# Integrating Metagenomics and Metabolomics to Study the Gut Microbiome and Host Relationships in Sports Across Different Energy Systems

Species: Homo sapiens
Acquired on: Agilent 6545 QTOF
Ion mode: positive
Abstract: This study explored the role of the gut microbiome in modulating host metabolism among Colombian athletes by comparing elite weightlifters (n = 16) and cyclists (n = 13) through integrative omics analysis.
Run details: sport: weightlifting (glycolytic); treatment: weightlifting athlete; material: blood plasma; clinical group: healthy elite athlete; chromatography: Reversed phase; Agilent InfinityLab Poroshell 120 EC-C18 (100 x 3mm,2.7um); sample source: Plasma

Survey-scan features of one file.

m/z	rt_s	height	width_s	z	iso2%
889.528	775	1.3e3	43	-	-
646.280	776	6.3e3	6	1	-
506.361	776	6.0e3	5	-	-
623.292	776	4.6e3	6	-	-
626.297	776	4.5e3	5	1	45
606.285	776	3.1e3	6	-	-
240.099	776	2.4e3	5	-	-
607.291	776	2.3e3	5	-	-
613.261	776	2.2e3	5	-	-
259.169	776	1.9e3	7	-	-
166.062	776	1.2e3	4	-	-
424.364	777	4.2e3	6	1	-
407.337	777	3.4e3	6	-	-
774.591	777	1.3e3	10	-	-
429.319	778	5.5e3	6	1	-
531.258	778	3.2e3	6	-	-
395.240	778	2.3e3	4	-	-
167.994	778	2.1e3	6	-	-
463.341	778	1.9e3	9	-	-
705.480	778	1.4e3	6	-	-
405.336	778	1.3e3	6	-	-
115.964	778	1.3e3	18	-	-
547.232	779	1.9e3	7	-	-
121.072	779	1.7e3	6	-	-
862.506	779	1.3e3	25	-	-
445.294	779	1.3e3	4	-	-
228.269	780	1.4e3	70	-	-
661.452	781	1.4e3	17	-	-
454.389	782	7.5e3	4	1	-
787.662	782	2.9e3	7	-	-
163.112	782	2.7e3	6	-	-
132.102	782	1.3e3	11	-	-
312.363	783	6.7e3	7	1	-
232.170	783	4.2e3	5	-	-
135.117	783	1.6e3	39	-	-
311.165	783	1.4e3	6	-	-
823.538	783	1.3e3	20	-	-
201.161	783	1.3e3	6	-	-
135.080	783	1.3e3	10	-	-
400.380	784	5.7e3	6	1	-
617.427	784	2.8e3	8	-	-
882.494	784	2.1e3	16	-	-
770.568	784	1.9e3	9	-	-
591.257	784	1.6e3	5	-	-
105.033	784	1.5e3	9	-	-
468.390	785	6.4e3	6	1	-
575.285	785	5.3e3	7	1	-
473.346	785	4.0e3	4	-	-
930.495	785	1.4e3	17	-	-
629.163	786	5.3e3	4	-	-
573.400	786	3.8e3	9	1	-
606.174	786	2.8e3	10	-	-
628.156	786	2.4e3	9	-	-
608.232	786	2.0e3	4	-	-
908.508	786	1.8e3	32	1	49
150.027	786	1.7e3	17	-	-
117.936	786	1.6e3	10	-	-
303.086	786	1.4e3	10	-	-
121.101	787	2.5e3	10	-	-
191.143	787	2.0e3	5	-	-
221.190	787	1.8e3	7	-	-
103.054	787	1.5e3	8	-	-
769.558	787	1.5e3	30	-	-
502.330	787	1.4e3	10	-	-
752.560	787	1.3e3	40	-	-
886.501	787	1.2e3	30	-	-
504.307	788	6.9e3	5	-	-
279.233	788	5.0e3	7	1	-
538.244	788	3.9e3	4	-	-
904.479	788	3.8e3	32	1	-
464.314	788	3.4e3	4	-	-
880.479	788	2.8e3	15	1	-
249.185	788	2.7e3	5	-	-
796.586	788	2.5e3	7	-	-
531.366	788	2.2e3	6	-	-
447.347	788	2.0e3	7	-	-
291.233	788	2.0e3	29	-	-
505.350	788	1.9e3	7	-	-
504.342	788	1.7e3	7	-	-
323.276	788	1.4e3	9	-	-
281.248	788	1.4e3	23	-	-
133.101	788	1.2e3	48	-	-
304.227	789	3.6e3	4	-	-
529.375	789	3.5e3	9	-	-
619.492	789	3.0e3	11	-	-
548.407	789	2.8e3	16	-	-
530.378	789	2.2e3	11	-	-
165.091	789	2.1e3	17	-	-
654.422	789	1.7e3	4	-	-
95.086	789	1.6e3	14	-	-
920.452	789	1.5e3	30	-	-
781.614	789	1.4e3	22	-	-
754.574	789	1.2e3	14	-	-
512.416	790	7.8e3	5	1	-
485.349	790	4.6e3	8	-	-
441.322	790	3.2e3	10	-	-
517.372	790	2.1e3	4	-	-
247.206	790	2.0e3	14	-	-
177.113	790	2.0e3	47	-	-
315.181	790	1.7e3	7	-	-
421.332	790	1.5e3	4	-	-
883.499	790	1.5e3	45	-	-
359.206	790	1.2e3	5	-	-
397.296	791	2.4e3	12	-	-
822.539	791	1.9e3	28	-	-
271.154	791	1.9e3	6	-	-
755.542	791	1.8e3	12	-	-
227.128	791	1.7e3	6	-	-
798.634	791	1.3e3	23	-	-
414.322	792	2.9e3	12	-	-
812.512	793	7.9e3	5	2	-
623.292	793	7.5e3	7	1	14
550.830	793	6.7e3	5	2	-
543.346	793	5.4e3	6	2	-
869.374	793	5.4e3	7	1	-
798.536	793	5.3e3	6	-	-
258.111	793	5.0e3	6	-	-
314.030	793	4.9e3	6	-	-
619.295	793	4.7e3	7	-	-
1070.217	793	4.6e3	4	-	-
1091.702	793	3.2e3	6	1	-
608.323	793	3.0e3	7	-	-
805.026	793	2.9e3	4	-	-
799.035	793	2.4e3	7	-	-
316.026	793	2.1e3	6	-	-
563.822	793	1.8e3	6	-	-
626.298	794	8.5e3	7	1	50
1085.692	794	8.3e3	4	1	31
580.291	794	6.2e3	6	1	41
125.000	794	5.4e3	6	-	-
797.038	794	5.4e3	5	2	-
627.472	794	4.5e3	4	-	-
641.450	794	3.9e3	5	1	-
606.287	794	3.8e3	8	1	-
535.357	794	3.8e3	6	-	-
808.032	794	3.6e3	5	1	-
825.006	794	3.2e3	4	2	-
566.341	794	3.2e3	7	1	53
1073.736	794	2.8e3	4	-	-
1078.201	794	2.7e3	4	-	-
536.355	794	2.5e3	6	-	-
281.664	794	1.8e3	4	-	-
823.505	794	1.8e3	5	-	-
814.566	794	1.8e3	7	-	-
843.988	794	1.8e3	4	2	-
842.986	794	1.5e3	5	-	-
941.610	794	1.4e3	5	1	-
797.587	794	1.4e3	32	-	-
256.024	794	1.4e3	5	-	-
550.389	795	6.1e3	4	1	-
487.280	795	5.8e3	7	1	-
592.347	795	3.3e3	7	-	-
891.355	795	2.4e3	7	-	-
943.113	795	2.3e3	7	2	-
770.569	795	1.8e3	6	-	-
680.428	795	1.6e3	12	-	-
811.369	795	1.4e3	5	-	-
927.137	795	1.3e3	5	-	-
931.115	795	1.3e3	4	-	-
932.114	795	1.3e3	4	-	-
841.490	795	1.3e3	7	-	-
556.443	796	5.9e3	7	-	-
681.431	796	2.7e3	8	2	-
648.281	796	2.4e3	9	-	-
744.553	796	2.1e3	16	-	-
616.268	796	1.8e3	8	-	-
613.261	796	1.7e3	8	-	-
688.523	796	1.7e3	5	-	-
680.218	796	1.5e3	8	-	-
833.351	796	1.4e3	7	-	-
798.595	796	1.3e3	28	-	-
636.397	796	1.2e3	5	-	-
646.279	797	8.5e3	11	-	-
85.942	797	3.8e3	151	-	-
662.253	797	2.5e3	6	-	-
59.931	797	1.8e3	26	-	-
618.265	797	1.5e3	7	-	-
691.276	797	1.5e3	9	-	-
600.469	798	4.1e3	9	-	-
923.064	799	1.5e3	7	-	-
644.495	800	3.6e3	12	-	-
552.403	800	2.0e3	5	-	-
883.504	800	1.4e3	7	-	-
724.452	800	1.3e3	8	-	-
431.393	800	1.3e3	42	-	-
133.102	800	1.3e3	11	-	-
472.327	801	1.3e3	7	-	-
688.520	802	3.3e3	5	1	-
486.380	802	2.9e3	5	-	-
421.332	802	1.8e3	8	-	-
559.397	802	1.5e3	4	-	-
719.538	802	1.4e3	45	-	-
788.558	802	1.3e3	11	-	-
121.073	802	1.2e3	13	-	-
519.406	803	2.8e3	4	-	-
223.170	803	2.0e3	8	-	-
461.325	803	1.6e3	10	-	-
122.054	803	1.5e3	28	-	-
336.327	804	7.3e3	5	-	-
285.243	804	3.0e3	4	-	-
